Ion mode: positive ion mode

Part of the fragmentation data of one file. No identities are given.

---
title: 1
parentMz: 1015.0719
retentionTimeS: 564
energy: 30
mz: [509.5490, 508.5457, 507.5786, 507.5335, 506.5301, 269.3035, 268.3000, 257.2669, 256.2635, 239.2370, 127.1337, 111.1173, 102.0918, 97.1018, 95.0859, 88.0763, 85.1018, 83.0862, 81.0706, 71.0863]
intensity: [100, 100, 1, 66, 61, 8, 29, 5, 13, 2, 1, 2, 1, 4, 2, 2, 3, 5, 2, 6]

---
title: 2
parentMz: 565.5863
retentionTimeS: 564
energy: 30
mz: [506.5299, 327.3375, 310.3104, 309.3273, 299.3065, 282.2794, 281.2956, 268.3010, 60.0815, 60.0645, 60.0582, 59.0612]
intensity: [8, 2, 13, 2, 2, 14, 3, 2, 6, 6, 1, 100]

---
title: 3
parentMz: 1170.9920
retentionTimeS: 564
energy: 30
mz: [663.4548, 607.3923, 551.3297, 508.5461, 507.5317, 495.2668, 439.2039, 383.1410, 327.0787, 256.2639, 209.2024, 127.1338]
intensity: [30, 10, 11, 100, 2, 26, 14, 11, 6, 7, 1, 1]

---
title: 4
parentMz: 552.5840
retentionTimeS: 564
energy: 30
mz: [509.5498, 496.2704, 440.2073, 384.1444, 383.1417, 328.0825, 327.0785, 305.0479, 285.8433, 248.9950, 143.0319, 134.8792, 89.0662, 57.0708]
intensity: [24, 100, 57, 36, 27, 43, 60, 16, 18, 19, 17, 16, 16, 28]

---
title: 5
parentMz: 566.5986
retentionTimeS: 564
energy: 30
mz: [303.5043, 59.0611]
intensity: [3, 100]

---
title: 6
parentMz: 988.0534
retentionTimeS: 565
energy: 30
mz: [969.5119, 934.1900, 929.5244, 849.3646, 837.8609, 782.3011, 508.5815, 508.5458, 481.5180, 480.5146, 431.0557, 256.2639, 148.0321, 128.9966, 127.1338, 103.9447, 88.0764, 71.0863]
intensity: [1, 1, 1, 1, 1, 1, 1, 100, 2, 96, 1, 12, 1, 1, 1, 1, 2, 2]

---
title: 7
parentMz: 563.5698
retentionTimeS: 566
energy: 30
mz: [504.5137, 266.2833, 227.9966, 209.2093, 209.1994, 176.0967, 75.9696, 73.0398, 60.0816, 60.0645, 60.0582, 59.0611, 56.9980, 54.0177]
intensity: [8, 3, 2, 3, 2, 2, 2, 2, 4, 7, 5, 100, 2, 2]

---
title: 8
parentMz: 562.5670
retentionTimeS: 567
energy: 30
mz: [536.9683, 534.3043, 306.6989, 183.1486, 90.0085, 59.0612]
intensity: [1, 1, 1, 1, 1, 100]

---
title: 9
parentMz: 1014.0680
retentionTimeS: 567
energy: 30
mz: [534.5604, 508.5450, 507.5334, 506.5296, 480.5135, 296.3314, 269.3033, 268.2997, 256.2635, 239.2368, 97.1016, 95.0859, 88.0761, 85.1018, 83.0862, 71.0863]
intensity: [5, 100, 9, 65, 7, 1, 2, 23, 10, 1, 2, 1, 1, 2, 3, 4]

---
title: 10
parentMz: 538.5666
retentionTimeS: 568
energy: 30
mz: [536.7614, 327.8454, 300.3083, 299.3055, 283.2825, 282.2979, 282.2788, 281.2950, 71.0738, 59.0611, 57.0707]
intensity: [8, 8, 15, 16, 100, 22, 77, 26, 7, 94, 7]

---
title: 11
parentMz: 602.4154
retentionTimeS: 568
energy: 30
mz: [602.4163, 549.2911, 546.3527, 490.2902, 434.2272, 396.2482, 378.1651, 342.2182, 340.1854, 298.1381, 284.1231, 282.1616, 228.0605, 226.0993, 211.0347, 170.0367, 165.0734, 163.1115, 147.1171, 128.1434, 59.0610, 57.0706]
intensity: [19, 6, 40, 100, 17, 3, 7, 4, 42, 11, 18, 9, 5, 10, 4, 3, 3, 3, 3, 3, 4, 15]

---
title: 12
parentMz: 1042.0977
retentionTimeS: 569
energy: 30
mz: [536.5679, 535.5641, 534.5608, 508.5451, 507.5332, 506.5307, 296.3311, 269.3035, 268.2997, 256.2633, 127.1334, 97.1016, 88.0764, 85.1018, 83.0861]
intensity: [2, 4, 70, 100, 4, 2, 15, 1, 4, 8, 1, 2, 1, 2, 3]
